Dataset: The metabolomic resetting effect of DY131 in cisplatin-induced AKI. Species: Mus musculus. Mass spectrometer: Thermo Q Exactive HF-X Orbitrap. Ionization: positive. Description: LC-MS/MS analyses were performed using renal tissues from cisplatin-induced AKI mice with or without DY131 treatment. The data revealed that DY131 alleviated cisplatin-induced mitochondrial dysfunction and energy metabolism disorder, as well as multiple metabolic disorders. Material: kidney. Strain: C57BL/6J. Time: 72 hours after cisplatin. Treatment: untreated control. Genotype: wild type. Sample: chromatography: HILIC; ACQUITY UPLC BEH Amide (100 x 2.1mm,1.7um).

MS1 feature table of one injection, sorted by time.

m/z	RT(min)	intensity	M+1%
316.2	8.52	3.9e4	-
321.0	8.52	2.2e4	-
265.1	8.54	2.1e5	-
968.6	8.54	3.0e4	-
191.1	8.54	2.5e4	-
368.1	8.54	2.0e4	-
309.2	8.54	1.5e4	-
464.1	8.56	1.4e5	-
159.1	8.56	4.5e4	-
407.1	8.56	2.9e4	-
306.1	8.56	2.4e4	-
179.0	8.56	1.4e4	-
458.0	8.59	8.0e4	-
391.1	8.59	6.1e4	-
139.1	8.59	5.4e4	-
412.1	8.59	4.6e4	-
190.1	8.59	2.8e4	-
325.2	8.59	2.1e4	-
394.1	8.60	3.4e5	-
566.0	8.60	1.5e5	-
277.1	8.60	4.9e4	30
200.1	8.60	3.5e4	-
521.0	8.60	1.7e4	-
179.1	8.60	1.4e4	-
259.2	8.62	7.4e4	-
74.1	8.62	4.1e4	-
759.1	8.62	3.6e4	-
271.1	8.62	2.4e4	-
213.1	8.62	1.9e4	-
273.0	8.62	1.8e4	-
363.1	8.63	1.2e5	-
177.1	8.63	2.5e4	-
288.3	8.65	1.5e5	-
209.2	8.65	4.8e4	-
107.1	8.65	1.7e4	-
153.1	8.67	1.0e5	-
141.1	8.68	1.2e5	-
285.1	8.70	1.2e5	-
375.2	8.70	1.0e5	-
133.1	8.70	6.6e4	-
188.2	8.70	5.1e4	-
1036.8	8.70	4.1e4	-
1037.2	8.70	3.9e4	-
610.2	8.70	1.3e4	-
948.5	8.71	1.5e5	-
948.0	8.71	5.9e4	-
948.2	8.73	1.2e5	62
948.7	8.73	1.0e5	-
251.1	8.73	1.3e4	-
292.0	8.73	1.2e4	-
187.1	8.75	4.3e4	-
391.1	8.75	3.3e4	-
484.3	8.76	2.0e5	22
237.2	8.76	7.0e4	-
209.1	8.76	4.5e4	-
334.0	8.76	1.8e4	-
292.2	8.76	1.4e4	-
664.8	8.78	6.8e4	23
665.3	8.78	3.9e4	-
325.2	8.78	2.2e4	-
179.1	8.78	1.5e4	-
381.7	8.78	1.4e4	-
200.1	8.79	6.1e4	21
303.0	8.79	1.1e4	-
209.2	8.81	5.6e4	-
212.2	8.81	4.7e4	-
281.2	8.81	1.4e4	-
311.2	8.81	1.4e4	-
116.1	8.83	2.2e5	-
288.3	8.83	1.8e5	22
163.1	8.83	9.8e4	-
158.1	8.83	9.0e4	-
197.1	8.83	3.2e4	-
279.7	8.83	3.2e4	-
280.2	8.83	2.6e4	-
325.2	8.83	2.5e4	-
275.1	8.83	1.6e4	-
297.9	8.83	1.3e4	-
328.7	8.84	8.6e4	-
159.1	8.84	3.9e4	-
85.1	8.84	2.9e4	-
329.2	8.84	2.8e4	-
168.1	8.84	2.2e4	-
105.1	8.84	1.5e4	-
319.2	8.84	1.4e4	-
202.1	8.86	2.5e4	-
244.2	8.86	2.4e4	-
191.1	8.87	4.5e4	-
72.1	8.87	7.6e3	-
260.0	8.89	2.2e4	-
201.0	8.89	1.8e4	-
301.1	8.91	4.5e4	-
91.1	8.91	2.4e4	-
225.2	8.92	9.2e4	-
260.2	8.92	7.6e4	-
200.1	8.92	4.3e4	-
320.2	8.92	3.7e4	-
177.1	8.92	3.0e4	-
317.0	8.92	2.0e4	-
322.2	8.92	1.9e4	-
292.1	8.92	1.4e4	-
245.1	8.92	1.0e4	-
81.0	8.92	9.8e3	-
228.2	8.94	4.6e4	-
210.2	8.94	1.8e4	-
174.1	8.95	3.3e5	-
798.8	8.95	7.6e4	-
241.0	8.95	5.8e4	-
82.1	8.95	2.0e4	-
983.0	8.95	1.2e4	-
84.1	8.97	3.3e5	-
237.2	8.97	6.8e4	-
310.2	8.97	6.4e4	-
209.1	8.97	6.1e4	-
878.7	8.97	6.0e4	-
976.1	8.97	5.5e4	-
976.0	8.97	3.2e4	-
325.2	8.97	2.2e4	-
882.6	8.97	1.3e4	-
321.2	8.97	1.1e4	-
878.6	8.98	4.6e4	-
240.1	8.98	4.5e4	-
891.5	8.98	3.7e4	-
990.3	8.98	2.6e4	-
478.8	8.98	2.5e4	-
891.8	8.98	2.0e4	-
805.8	8.98	1.7e4	-
294.2	8.98	1.5e4	-
279.0	8.98	1.3e4	-
810.8	9.00	1.7e4	-
225.2	9.02	1.0e5	-
218.1	9.02	6.9e4	-
380.9	9.02	1.5e4	-
121.1	9.03	1.1e4	-
434.7	9.05	1.6e5	-
435.2	9.05	5.0e4	-
308.2	9.05	2.8e4	-
292.2	9.06	1.3e4	-
262.9	9.06	1.3e4	-
201.1	9.06	9.0e3	-
312.2	9.08	3.1e4	-
254.1	9.08	2.2e4	-
204.1	9.08	1.7e4	-
264.1	9.08	1.3e4	-
72.1	9.08	1.2e4	-
491.8	9.10	2.1e5	-
492.3	9.10	1.0e5	-
144.1	9.10	6.2e4	-
289.2	9.10	3.7e4	-
178.1	9.10	2.3e4	-
427.7	9.11	1.1e5	-
428.2	9.11	4.6e4	-
385.7	9.13	7.2e4	-
209.2	9.13	6.1e4	-
386.2	9.13	3.4e4	-
183.1	9.13	1.7e4	-
135.1	9.13	1.3e4	-
193.1	9.14	5.2e4	-
80.0	9.14	4.2e4	-
179.1	9.14	3.4e4	-
323.2	9.14	3.0e4	-
117.1	9.14	2.9e4	-
123.6	9.14	2.4e4	-
340.0	9.14	1.7e4	-
255.1	9.14	1.0e4	-
432.2	9.14	9.8e3	-
484.8	9.16	1.2e5	-
225.2	9.16	9.7e4	-
310.2	9.16	8.1e4	22
485.3	9.16	7.2e4	-
214.6	9.16	4.0e4	-
177.1	9.16	2.0e4	-
221.1	9.16	2.0e4	-
302.9	9.16	1.7e4	-
196.0	9.16	1.4e4	-
215.1	9.16	1.2e4	-
329.2	9.16	1.2e4	-
235.1	9.16	1.1e4	-
299.2	9.16	1.1e4	-
186.1	9.17	6.7e4	-
223.0	9.17	3.7e4	-
325.2	9.17	2.9e4	-
253.1	9.17	1.1e4	-
165.0	9.19	1.9e5	-
179.1	9.19	1.0e5	-
236.1	9.19	7.8e4	-
212.2	9.19	5.4e4	-
297.2	9.19	1.5e4	-
279.1	9.19	1.1e4	-
179.6	9.21	1.9e4	-
262.9	9.21	1.3e4	-
199.1	9.22	9.2e4	-
199.6	9.22	2.9e4	-
240.1	9.22	1.0e4	-
244.2	9.25	1.8e4	-
433.3	9.25	8.5e3	-
298.2	9.27	1.9e4	-
105.1	9.27	1.8e4	-
282.2	9.27	9.3e3	-
369.2	9.29	2.8e5	23
